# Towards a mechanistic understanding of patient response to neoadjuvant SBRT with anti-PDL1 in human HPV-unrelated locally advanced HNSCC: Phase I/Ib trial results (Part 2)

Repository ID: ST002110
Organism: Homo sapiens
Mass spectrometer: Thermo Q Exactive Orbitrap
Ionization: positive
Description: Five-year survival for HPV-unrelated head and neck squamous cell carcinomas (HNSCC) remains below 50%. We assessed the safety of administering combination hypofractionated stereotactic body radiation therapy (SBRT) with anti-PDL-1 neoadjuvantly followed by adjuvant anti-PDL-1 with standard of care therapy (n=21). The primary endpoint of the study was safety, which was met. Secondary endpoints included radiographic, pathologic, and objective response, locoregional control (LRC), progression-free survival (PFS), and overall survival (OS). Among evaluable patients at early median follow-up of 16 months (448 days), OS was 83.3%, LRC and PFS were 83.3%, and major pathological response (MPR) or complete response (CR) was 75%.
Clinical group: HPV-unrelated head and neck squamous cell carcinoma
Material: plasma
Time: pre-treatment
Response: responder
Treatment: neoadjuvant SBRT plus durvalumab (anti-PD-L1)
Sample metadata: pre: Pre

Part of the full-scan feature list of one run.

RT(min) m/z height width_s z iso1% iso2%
1.02 101.011 5.5e4 10 - - -
1.02 490.957 4.1e4 14 - - -
1.02 102.508 4.1e4 10 - - -
1.02 117.965 3.2e4 4 - - -
1.02 640.105 3.1e4 3 - - -
1.02 139.112 3.0e4 3 - - -
1.03 109.515 1.5e5 42 - - -
1.03 117.066 4.6e4 5 - - -
1.03 355.043 4.1e4 36 - - -
1.03 92.071 3.8e4 17 - - -
1.03 99.080 3.6e4 18 - - -
1.04 102.055 2.3e5 33 - - -
1.04 355.024 1.1e5 36 - - -
1.04 493.965 7.4e4 21 - - -
1.04 142.123 6.0e4 20 - - -
1.04 484.979 6.0e4 13 - - -
1.04 185.115 5.2e4 11 - - -
1.04 336.018 4.9e4 44 - - -
1.04 234.027 4.4e4 5 - - -
1.04 153.998 4.2e4 14 - - -
1.04 276.051 3.6e4 5 - - -
1.04 176.055 3.6e4 4 - - -
1.04 194.117 9.7e4 8 - - -
1.04 138.480 5.3e4 15 - - -
1.04 157.097 3.7e4 6 - - -
1.05 86.060 2.8e5 55 - - -
1.05 218.048 7.3e4 5 - - -
1.05 148.097 3.3e5 12 - - -
1.05 154.967 2.1e5 52 - - -
1.05 349.007 1.7e5 55 - - -
1.05 165.031 1.2e5 61 - - -
1.05 102.013 1.2e5 49 - - -
1.05 150.027 1.0e5 60 - - -
1.05 388.046 9.3e4 17 - - -
1.05 488.960 9.0e4 24 - - -
1.05 338.016 5.6e4 45 - - -
1.05 160.097 5.6e4 16 - - -
1.05 167.056 5.4e4 11 - - -
1.05 520.956 5.3e4 9 - - -
1.05 198.052 5.3e4 6 - - -
1.05 151.061 5.0e4 4 - - -
1.05 171.959 4.1e4 7 - - -
1.05 195.088 3.8e4 24 - - -
1.05 716.022 3.4e4 2 - - -
1.06 181.026 1.6e5 7 - - -
1.06 122.547 1.2e5 4 - - -
1.06 174.012 5.4e4 9 - - -
1.06 143.107 4.4e4 10 - - -
1.06 378.040 1.2e5 37 - - -
1.06 397.071 6.7e4 22 - - -
1.06 357.008 5.2e4 6 - - -
1.06 99.014 4.8e4 7 - - -
1.06 154.050 4.4e4 4 - - -
1.06 190.050 4.1e4 21 - - -
1.06 483.981 4.0e4 11 - - -
1.06 354.284 4.0e4 13 - - -
1.06 519.958 3.2e4 2 - - -
1.07 112.520 1.5e5 10 - - -
1.07 138.980 5.1e4 43 - - -
1.07 120.102 4.9e4 27 - - -
1.08 337.014 4.6e5 45 - - -
1.08 153.066 3.3e5 7 - - -
1.08 229.154 1.2e5 15 - - -
1.08 69.994 4.3e4 7 - - -
1.08 508.992 4.2e4 2 - - -
1.08 193.999 4.0e4 24 - - -
1.08 228.232 3.8e4 9 - - -
1.08 174.112 3.3e4 4 - - -
1.08 146.081 7.9e4 11 - - -
1.08 69.070 3.5e4 5 - - -
1.08 326.937 3.4e4 4 - - -
1.09 134.045 4.0e4 17 - - -
1.09 127.075 5.8e4 4 - - -
1.11 218.138 1.3e5 5 - - -
1.11 166.004 3.9e4 9 - - -
1.11 138.055 3.4e4 11 - - -
1.11 372.022 1.9e5 36 - - -
1.11 133.930 1.7e5 52 - - -
1.11 369.024 1.7e5 35 - - -
1.11 489.958 1.2e5 30 - - -
1.11 103.095 1.0e5 23 - - -
1.11 373.015 8.5e4 32 - - -
1.11 492.967 5.8e4 18 - - -
1.11 493.995 5.6e4 34 - - -
1.11 118.028 3.4e4 4 - - -
1.11 132.048 3.3e4 10 - - -
1.11 208.039 3.3e4 2 - - -
1.11 140.011 3.2e4 2 - - -
1.11 85.078 2.9e4 2 - - -
1.11 127.087 2.9e4 10 - - -
1.11 184.018 2.8e4 2 - - -
1.12 125.107 1.7e5 23 - - -
1.12 98.014 1.3e5 61 - - -
1.12 145.134 1.0e5 22 - - -
1.12 99.014 4.0e4 5 - - -
1.12 130.123 3.3e4 4 - - -
1.12 694.019 3.3e4 2 - - -
1.12 176.983 3.0e4 5 - - -
1.13 192.967 3.8e4 8 - - -
1.13 244.497 3.7e4 2 - - -
1.13 147.113 2.9e4 2 - - -
1.13 144.024 2.7e4 3 - - -
1.13 201.972 5.1e4 48 - - -
1.13 445.969 4.4e4 29 - - -
1.13 486.960 4.1e4 25 - - -
1.13 137.964 3.7e4 8 - - -
1.13 137.096 3.7e4 3 - - -
1.13 193.034 3.4e4 5 - - -
1.13 235.169 3.1e4 3 - - -
1.14 112.520 1.9e5 7 - - -
1.14 132.035 7.8e4 3 - - -
1.14 237.020 4.0e4 13 - - -
1.15 79.042 3.5e5 23 - - -
1.15 101.012 6.5e4 8 - - -
1.15 133.530 4.4e4 3 - - -
1.15 69.994 4.4e4 3 - - -
1.16 228.232 2.5e4 1 - - -
1.16 126.055 2.9e4 2 - - -
1.17 83.068 6.6e4 23 - - -
1.17 195.076 6.2e4 11 - - -
1.17 305.018 6.2e4 21 - - -
1.17 335.018 6.1e4 38 - - -
1.17 127.075 5.3e4 2 - - -
1.17 509.991 4.0e4 14 - - -
1.17 508.992 3.9e4 4 - - -
1.17 75.935 3.5e4 11 - - -
1.17 195.962 3.3e4 6 - - -
1.17 121.028 3.1e4 2 - - -
1.17 118.065 3.0e4 3 - - -
1.17 176.013 1.2e5 46 - - -
1.17 144.138 1.1e5 22 - - -
1.17 127.972 7.2e4 49 - - -
1.17 242.034 6.4e4 17 - - -
1.17 110.060 4.6e4 12 - - -
1.17 490.958 4.0e4 4 - - -
1.17 353.045 3.2e4 4 - - -
1.18 139.087 3.7e4 1 - - -
1.18 190.017 3.6e4 8 - - -
1.18 155.070 3.0e4 4 - - -
1.18 185.154 2.9e4 8 - - -
1.19 136.925 5.0e4 48 - - -
1.19 83.085 3.6e4 5 - - -
1.19 137.096 2.7e4 6 - - -
1.19 130.123 3.6e4 4 - - -
1.20 101.509 1.5e5 54 - - -
1.20 127.074 4.4e4 4 - - -
1.20 228.232 3.7e4 25 - - -
1.20 117.959 4.3e5 54 - - -
1.20 120.044 1.4e5 10 - - -
1.20 201.008 1.3e5 17 - - -
1.20 224.076 8.3e4 12 - - -
1.20 252.071 7.3e4 12 - - -
1.20 99.014 6.2e4 4 - - -
1.20 109.022 6.2e4 18 - - -
1.20 139.018 4.3e4 41 - - -
1.20 185.115 3.7e4 8 - - -
1.20 241.216 3.6e4 4 - - -
1.20 293.911 3.3e4 5 - - -
1.21 155.993 4.7e4 10 - - -
1.23 118.527 3.4e4 3 - - -
1.23 208.039 3.2e4 6 - - -
1.23 133.530 3.1e4 4 - - -
1.23 91.507 3.1e4 2 - - -
1.23 468.964 2.9e4 2 - - -
1.23 88.004 2.7e4 5 - - -
1.23 198.978 2.6e4 7 - - -
1.24 125.060 3.1e4 4 - - -
1.24 196.045 2.6e4 2 - - -
1.25 69.994 3.6e4 4 - - -
1.25 107.019 3.3e4 2 - - -
1.25 352.046 4.1e4 18 - - -
1.25 155.993 3.8e4 3 - - -
1.25 117.965 3.8e4 22 - - -
1.25 199.180 3.0e4 6 - - -
1.25 187.981 2.9e4 4 - - -
1.25 115.095 2.8e4 3 - - -
1.25 197.992 2.7e4 4 - - -
1.25 151.075 2.6e4 5 - - -
1.26 101.011 5.8e4 9 - - -
1.26 127.075 4.5e4 6 - - -
1.26 629.105 3.0e4 2 - - -
1.26 69.070 2.6e4 5 - - -
1.26 117.066 5.0e4 35 - - -
1.26 132.035 4.6e4 4 - - -
1.26 140.082 4.5e4 22 - - -
1.26 384.995 3.8e4 4 - - -
1.26 135.927 3.2e4 5 - - -
1.26 112.076 2.8e4 7 - - -
1.26 123.080 2.7e4 4 - - -
1.27 237.945 4.7e4 41 - - -
1.27 179.093 3.9e4 12 - - -
1.27 227.200 3.2e4 20 - - -
1.27 217.082 2.9e4 3 - - -
1.27 99.014 5.9e4 1 - - -
1.27 120.965 4.1e4 24 - - -
1.27 215.010 3.7e4 9 - - -
1.28 108.517 3.3e5 52 - - -
1.28 101.011 6.2e4 8 - - -
1.28 70.029 4.9e4 14 - - -
1.28 354.284 3.1e4 5 - - -
1.28 139.039 2.8e4 3 - - -
1.30 153.127 2.6e4 4 - - -
1.30 221.994 2.6e4 3 - - -
1.30 223.096 3.8e4 5 - - -
1.30 118.028 3.3e4 2 - - -
1.30 155.070 2.7e4 6 - - -
1.30 195.138 2.3e4 2 - - -
1.31 125.060 2.4e4 3 - - -
1.32 177.956 2.6e4 2 - - -
1.32 120.024 2.8e5 47 - - -
1.32 99.014 6.1e4 3 - - -
1.33 331.044 3.3e4 4 - - -
1.33 353.044 3.2e4 8 - - -
1.33 123.117 2.7e4 3 - - -
1.33 116.082 2.7e4 8 - - -
1.33 137.096 2.5e4 5 - - -
1.33 213.185 2.4e4 3 - - -
1.33 135.970 9.1e4 50 - - -
1.33 102.508 4.6e4 18 - - -
1.33 192.967 2.9e4 7 - - -
1.33 181.122 2.7e4 4 - - -
1.33 173.977 2.5e4 3 - - -
1.34 132.035 5.8e4 3 - - -
1.35 199.029 1.1e5 41 - - -
1.35 160.986 4.9e4 24 - - -
1.35 75.055 2.4e5 31 - - -
1.35 110.522 9.7e4 17 - - -
1.35 99.055 7.1e4 53 - - -
1.35 128.118 6.0e4 30 - - -
1.35 99.014 5.8e4 2 - - -
1.35 145.960 5.1e4 43 - - -
1.35 234.956 5.0e4 29 - - -
1.35 102.066 4.5e4 20 - - -
1.35 133.530 4.4e4 12 - - -
1.35 193.034 3.5e4 5 - - -
1.35 289.889 3.2e4 9 - - -
1.36 138.986 6.7e4 23 - - -
1.36 113.107 2.8e4 2 - - -
1.36 126.103 1.1e5 18 - - -
1.36 88.503 8.9e4 34 - - -
1.36 103.087 7.3e4 17 - - -
1.36 111.092 5.5e4 27 - - -
1.36 75.935 3.6e4 31 - - -
1.36 155.933 2.4e4 3 - - -
1.37 134.928 1.4e5 52 - - -
1.37 149.953 1.2e5 13 - - -
1.37 99.044 1.1e5 57 - - -
1.37 98.071 1.0e5 21 - - -
1.37 119.081 8.7e4 15 - - -
1.37 140.962 7.7e4 46 - - -
1.37 294.882 3.6e4 16 - - -
1.37 176.983 3.6e4 6 - - -
1.37 133.097 3.4e4 3 - - -
1.37 403.967 3.0e4 8 - - -
1.37 124.039 2.7e4 4 - - -
1.38 117.970 3.8e5 47 - - -
1.38 97.514 7.9e4 37 - - -
1.38 153.998 7.2e4 11 - - -
1.38 151.950 7.0e4 15 - - -
1.38 87.044 4.5e4 52 - - -
1.38 181.993 3.9e4 8 - - -
1.38 198.978 2.8e4 3 - - -
1.38 279.894 2.6e4 5 - - -
1.38 97.065 2.5e4 5 - - -
1.38 121.028 2.5e4 5 - - -
1.39 130.008 3.0e5 47 - - -
1.39 133.975 1.9e5 52 - - -
1.39 101.012 7.6e4 11 - - -
1.39 99.014 6.0e4 3 - - -
1.39 250.941 5.3e4 40 - - -
1.39 138.480 4.9e4 32 - - -
1.39 220.051 4.7e4 34 - - -
1.39 187.981 3.4e4 5 - - -
1.39 155.991 2.8e4 4 - - -
1.39 490.956 2.7e4 6 - - -
1.39 116.972 4.4e5 53 - - -
1.39 161.970 3.8e5 51 - - -
1.39 143.959 3.4e5 54 - - -
1.39 131.974 2.7e5 37 - - -
1.39 190.979 2.2e5 15 - - -
1.39 118.967 1.9e5 52 - - -
1.39 148.018 1.7e5 46 - - -
1.39 130.966 1.3e5 34 - - -
1.39 192.976 1.2e5 11 - - -
1.39 148.977 1.1e5 30 - - -
1.39 131.930 9.9e4 30 - - -
1.39 190.993 9.1e4 21 - - -
1.39 158.972 8.3e4 40 - - -
1.39 194.975 7.4e4 15 - - -
1.39 154.936 6.9e4 47 - - -
1.39 167.977 6.6e4 14 - - -
1.39 155.993 6.1e4 14 - - -
1.39 357.007 6.0e4 19 - - -
1.39 172.018 5.1e4 39 - - -
1.39 311.895 4.9e4 39 - - -
1.39 359.007 4.1e4 7 - - -
1.39 170.949 4.0e4 24 - - -
1.39 180.951 3.7e4 9 - - -
1.39 171.138 3.2e4 8 - - -
1.39 166.004 3.2e4 2 - - -
1.39 169.960 3.0e4 5 - - -
1.39 352.017 2.5e4 2 - - -
1.40 167.963 4.8e4 17 - - -
1.40 153.948 4.4e4 11 - - -
1.42 171.959 5.6e4 30 - - -
1.42 134.045 2.5e4 4 - - -
1.43 151.941 1.7e5 51 - - -
1.43 162.998 1.5e5 18 - - -
1.43 145.954 1.4e5 54 - - -
1.43 99.014 8.5e4 2 - - -
1.43 189.959 6.6e4 38 - - -
1.43 128.019 5.5e4 48 - - -
1.43 213.941 4.2e4 10 - - -
1.43 190.050 4.1e4 7 - - -
1.43 306.916 3.8e4 21 - - -
1.44 159.969 3.2e5 35 - - -
1.44 199.169 4.2e4 40 - - -
1.44 144.024 3.1e4 9 - - -
1.44 127.087 3.0e4 3 - - -
1.44 337.061 2.9e4 2 - - -
1.44 129.054 2.7e4 3 - - -
1.44 209.153 2.5e4 5 - - -
1.45 138.055 3.6e4 11 - - -
1.45 152.939 2.2e5 50 - - -
1.45 290.887 5.9e4 31 - - -
1.45 187.931 5.9e4 37 - - -
1.45 153.936 5.6e4 42 - - -
1.45 325.881 5.5e4 40 - - -
1.45 170.961 3.8e4 9 - - -
1.45 197.992 3.6e4 9 - - -
1.45 321.884 3.6e4 6 - - -
1.45 168.123 3.4e4 2 - - -
1.45 139.112 3.3e4 13 - - -
1.45 146.081 2.8e4 7 - - -
1.45 198.978 2.6e4 3 - - -
1.46 174.112 3.4e4 17 - - -
1.46 297.897 3.2e4 5 - - -
1.47 249.943 4.3e4 19 - - -
1.47 114.965 3.2e4 11 - - -
1.47 291.890 3.2e4 2 - - -
1.47 223.096 3.2e4 12 - - -
1.47 114.971 2.5e4 5 - - -
1.47 99.014 6.4e4 4 - - -
1.48 292.887 7.1e4 30 - - -
1.48 141.979 5.3e4 9 - - -
1.48 186.112 4.4e4 22 - - -
1.48 139.087 4.0e4 13 - - -
1.48 153.938 3.9e4 1 - - -
1.48 77.999 3.4e4 4 - - -
1.48 166.004 3.0e4 4 - - -
1.48 163.965 1.5e5 47 - - -
1.48 195.138 2.8e4 2 - - -
1.49 142.123 5.2e4 14 - - -
1.49 158.118 5.1e4 12 - - -
1.49 81.520 3.8e4 12 - - -
1.49 125.060 3.4e4 10 - - -
1.49 132.048 3.3e4 16 - - -
1.49 193.989 2.9e4 8 - - -
1.49 102.508 2.9e4 4 - - -
1.49 151.075 2.8e4 7 - - -
1.50 127.123 5.6e4 12 - - -
1.50 159.113 4.1e4 8 - - -
1.50 213.185 3.3e4 5 - - -
1.50 101.096 3.2e4 6 - - -
1.50 153.127 2.9e4 3 - - -
1.50 209.092 7.1e4 9 - - -
1.50 181.122 3.5e4 5 - - -
1.50 159.102 3.3e4 6 - - -
1.50 173.977 2.6e4 3 - - -
1.51 127.039 4.0e4 26 - - -
1.51 266.086 4.3e4 10 - - -
1.51 193.999 3.8e4 3 - - -
1.51 289.889 3.4e4 13 - - -
1.51 185.153 3.4e4 3 - - -
1.51 172.152 3.2e4 20 - - -
1.51 126.055 3.1e4 13 - - -
1.51 115.095 3.0e4 11 - - -
1.51 270.899 2.8e4 12 - - -
1.52 155.993 5.0e4 6 - - -
1.52 136.062 3.5e4 22 - - -
1.52 103.054 3.2e4 6 - - -
1.53 153.948 3.6e4 2 - - -
1.53 252.071 2.2e5 17 - - -
1.53 182.029 2.1e5 15 - - -
1.53 199.999 1.2e5 46 - - -
1.53 143.107 3.5e4 16 - - -
1.54 107.070 2.8e5 61 - - -
1.54 132.957 2.2e5 45 - - -
1.54 210.024 9.2e4 17 - - -
1.54 135.925 5.3e4 50 - - -
1.54 124.978 4.0e4 41 - - -
1.54 269.009 3.9e4 8 - - -
1.54 173.984 3.9e4 19 - - -
1.54 97.065 2.9e4 5 - - -
1.54 176.953 4.5e5 46 - - -
1.54 104.107 3.1e5 14 - - -
1.54 86.096 2.8e5 14 - - -
1.54 130.086 2.3e5 19 - - -
1.54 217.107 2.1e5 59 - - -
1.54 125.107 1.7e5 14 - - -
